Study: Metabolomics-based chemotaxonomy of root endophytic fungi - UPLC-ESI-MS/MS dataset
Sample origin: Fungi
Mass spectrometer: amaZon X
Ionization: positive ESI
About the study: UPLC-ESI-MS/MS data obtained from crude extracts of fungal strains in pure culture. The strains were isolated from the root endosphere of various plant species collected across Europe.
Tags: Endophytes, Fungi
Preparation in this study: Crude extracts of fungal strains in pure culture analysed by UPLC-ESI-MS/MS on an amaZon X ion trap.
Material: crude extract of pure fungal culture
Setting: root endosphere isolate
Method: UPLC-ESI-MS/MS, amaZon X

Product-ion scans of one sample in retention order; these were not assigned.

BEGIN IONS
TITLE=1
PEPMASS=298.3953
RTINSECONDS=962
278.1971 999
279.1673 327
256.1983 312
141.0979 283
220.0841 212
236.7729 204
162.9906 203
253.0839 194
254.1077 188
207.0184 178
END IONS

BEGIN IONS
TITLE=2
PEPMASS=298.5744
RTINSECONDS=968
279.0922 999
252.8647 350
280.2432 337
233.1828 288
281.0624 219
201.0753 193
186.9124 180
261.2700 176
133.0221 165
262.2404 136
END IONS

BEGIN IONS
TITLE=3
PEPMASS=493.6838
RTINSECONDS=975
381.2166 999
382.2521 246
269.0742 143
383.2547 40
475.4179 24
476.4178 23
261.2016 18
279.2042 17
270.2122 14
194.9907 14
END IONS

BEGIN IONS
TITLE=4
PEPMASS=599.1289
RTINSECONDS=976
597.3877 999
317.2509 878
319.2389 824
315.1428 824
415.2778 335
313.2736 215
582.3387 208
580.3381 193
579.5177 185
583.2911 153
END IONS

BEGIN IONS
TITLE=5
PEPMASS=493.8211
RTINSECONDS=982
475.3893 999
261.2133 356
476.3590 314
279.2645 247
243.1817 234
381.2757 181
313.1625 89
280.2041 79
262.2415 72
244.2095 60
END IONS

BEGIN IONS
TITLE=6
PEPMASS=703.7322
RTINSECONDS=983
569.3118 999
419.1688 589
570.3221 360
420.2038 222
263.0783 174
701.3071 136
683.5596 100
685.4213 84
686.3807 66
677.4920 63
END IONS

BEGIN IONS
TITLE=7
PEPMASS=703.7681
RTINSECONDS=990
701.3939 999
419.1992 610
569.2900 566
577.3085 563
685.3788 461
570.3151 390
503.2652 302
686.4291 283
681.3139 267
530.2087 245
END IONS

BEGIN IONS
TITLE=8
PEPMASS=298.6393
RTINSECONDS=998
253.1013 999
279.0938 952
280.1635 882
256.2045 545
110.0530 499
175.8969 427
113.1025 405
207.0529 403
283.1781 383
268.1474 355
END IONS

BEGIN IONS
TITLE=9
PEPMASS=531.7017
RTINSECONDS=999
515.4208 999
349.1310 272
487.2318 169
512.3949 127
514.3291 114
513.4226 106
485.3765 92
350.1669 82
473.3727 76
514.9384 75
END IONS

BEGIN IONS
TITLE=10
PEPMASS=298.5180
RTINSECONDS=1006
279.2252 999
256.2909 905
281.1531 844
280.0269 705
254.2361 669
252.7588 641
270.2041 540
258.8029 495
221.2093 420
181.0842 420
END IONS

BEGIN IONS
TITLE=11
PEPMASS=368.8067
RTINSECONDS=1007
324.3490 999
325.3013 117
268.1385 60
344.8360 53
322.2877 43
209.0656 40
225.0677 40
307.1161 38
347.0661 37
267.1734 34
END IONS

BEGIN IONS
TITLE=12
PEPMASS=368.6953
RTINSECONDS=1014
324.3648 999
325.3690 173
267.1064 34
201.0531 31
294.0480 30
211.9908 25
269.0518 24
255.1917 24
123.0724 22
355.3003 22
END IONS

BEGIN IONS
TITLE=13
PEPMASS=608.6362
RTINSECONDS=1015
355.0060 999
547.3835 619
519.3391 371
354.3335 344
591.3257 342
463.2829 316
590.3651 287
563.3209 281
606.4650 234
564.3308 220
END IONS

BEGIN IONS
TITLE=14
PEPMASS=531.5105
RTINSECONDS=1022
317.1970 999
349.1340 660
515.2992 405
515.0646 310
487.2685 215
500.2406 206
318.1893 204
516.3085 200
473.3926 200
512.3417 199
END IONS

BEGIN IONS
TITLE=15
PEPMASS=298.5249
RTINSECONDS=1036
280.1276 999
169.8655 867
280.8972 809
253.1947 719
279.2817 664
295.1670 621
226.2401 490
165.2094 462
269.2110 419
175.1232 407
END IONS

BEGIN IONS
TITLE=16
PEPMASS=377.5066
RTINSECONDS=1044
293.2173 999
251.1449 306
253.1798 262
307.1946 256
294.1658 223
297.1950 164
283.2140 158
183.1375 146
335.1948 97
252.1911 92
END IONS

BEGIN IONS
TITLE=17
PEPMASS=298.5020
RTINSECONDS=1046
279.2735 999
199.9238 947
258.0843 511
240.9591 419
159.0096 403
186.9906 397
271.2431 367
254.8968 346
111.0869 342
252.7394 329
END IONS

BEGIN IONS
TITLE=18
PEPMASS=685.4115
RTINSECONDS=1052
429.0457 999
430.0267 310
431.0172 213
666.5897 175
355.0046 166
683.3495 149
667.5674 117
515.2919 67
360.9031 60
356.0861 59
END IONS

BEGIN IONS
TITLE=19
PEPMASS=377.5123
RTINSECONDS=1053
293.1925 999
251.1531 347
307.1719 281
171.1477 263
297.2007 226
195.1104 163
253.1345 151
269.2715 141
237.1071 124
183.1088 117
END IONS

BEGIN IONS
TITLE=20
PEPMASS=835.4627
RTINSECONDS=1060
599.7843 999
600.2551 613
761.8254 442
600.7502 435
518.7938 398
601.2347 298
762.8086 254
762.3034 252
519.2955 207
763.2828 202
END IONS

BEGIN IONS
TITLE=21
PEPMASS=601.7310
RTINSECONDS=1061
319.2036 999
583.3022 179
593.0742 129
585.4224 124
320.0932 116
579.1542 91
415.1609 89
580.8181 84
545.4631 79
581.8984 77
END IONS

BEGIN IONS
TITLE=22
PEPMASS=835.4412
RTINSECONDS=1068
599.7673 999
600.7433 502
600.2366 486
518.7992 457
761.7955 395
762.7907 339
762.2947 330
680.7791 280
598.7804 256
519.8152 227
END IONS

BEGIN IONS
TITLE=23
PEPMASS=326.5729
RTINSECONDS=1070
186.2295 999
303.8569 157
232.9155 110
322.8340 78
187.1211 77
302.9996 75
115.9279 69
280.9907 65
302.6913 60
309.0954 60
END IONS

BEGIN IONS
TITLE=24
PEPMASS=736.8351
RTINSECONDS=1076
480.2914 999
481.2556 316
718.4732 295
719.2702 213
478.2399 143
717.9291 135
717.4097 128
720.4426 119
715.5404 118
719.4550 98
END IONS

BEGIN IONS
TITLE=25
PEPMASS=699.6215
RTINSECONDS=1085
682.5660 999
600.4517 865
429.2841 627
677.8512 586
681.1986 573
677.2908 548
632.4292 502
555.4961 472
601.3998 459
680.6087 437
END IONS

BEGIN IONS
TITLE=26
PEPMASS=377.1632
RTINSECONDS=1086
251.1301 999
293.2170 795
252.0718 497
171.1359 290
197.1309 259
361.2690 251
357.8104 242
283.1936 228
249.1225 221
223.1495 220
END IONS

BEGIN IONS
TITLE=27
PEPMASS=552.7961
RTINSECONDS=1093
361.8869 999
523.8336 159
362.8613 145
491.4106 135
523.4259 134
359.8900 129
492.4743 126
491.7723 121
493.4699 119
494.5566 118
END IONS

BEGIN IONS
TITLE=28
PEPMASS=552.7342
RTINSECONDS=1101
361.8958 999
552.7327 297
492.4383 191
362.8768 160
491.9811 150
359.9458 146
523.4360 143
491.0227 109
471.6887 107
490.6900 107
END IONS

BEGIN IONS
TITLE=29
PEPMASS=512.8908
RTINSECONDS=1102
493.0374 999
492.1777 965
471.6978 825
484.7320 780
491.0205 759
494.0742 758
486.5118 652
493.4537 561
494.7131 556
492.5361 507
END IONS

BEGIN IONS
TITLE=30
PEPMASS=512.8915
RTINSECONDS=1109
490.7250 999
487.0134 939
484.7176 842
491.8446 763
494.1407 656
486.0250 627
492.5828 612
485.7390 583
471.7027 559
504.2335 546
END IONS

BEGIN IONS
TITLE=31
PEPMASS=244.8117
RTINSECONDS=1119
172.9671 999
173.9601 129
219.9655 101
216.8829 77
196.0783 70
201.8068 69
120.0940 63
202.8529 54
171.1133 51
201.0828 49
END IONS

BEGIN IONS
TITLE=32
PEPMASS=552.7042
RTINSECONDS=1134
361.8738 999
523.7924 212
491.6765 194
362.8762 188
492.1702 183
523.1722 145
359.9130 129
490.7492 120
492.5550 113
523.4643 103
END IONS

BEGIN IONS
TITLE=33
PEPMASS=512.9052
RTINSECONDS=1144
491.1081 999
506.6809 804
487.4692 783
486.5483 778
485.2387 751
492.9954 749
491.3810 746
496.9944 746
496.6766 637
509.8664 629
END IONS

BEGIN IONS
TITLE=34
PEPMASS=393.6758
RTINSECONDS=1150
268.1871 999
376.3048 527
269.1217 371
251.0915 248
173.0531 247
309.1419 205
267.1095 191
348.3346 185
297.1343 141
310.2202 139
END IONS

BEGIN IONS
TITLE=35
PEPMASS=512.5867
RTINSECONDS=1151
484.1077 999
493.9026 875
492.5541 811
486.1850 762
471.7099 651
473.2372 630
496.9279 609
487.6999 575
472.5018 573
486.5359 540
END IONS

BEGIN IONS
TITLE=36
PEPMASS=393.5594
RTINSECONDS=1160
268.0930 999
267.0431 347
269.1320 288
199.0384 262
173.0148 260
323.2097 254
311.1588 240
251.1783 228
155.1994 218
260.2187 209
END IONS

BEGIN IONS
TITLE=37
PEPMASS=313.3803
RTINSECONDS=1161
257.3176 999
289.3341 512
272.8345 457
137.1034 398
165.1783 380
239.2238 330
123.1194 327
103.0220 257
283.8342 217
221.0210 181
END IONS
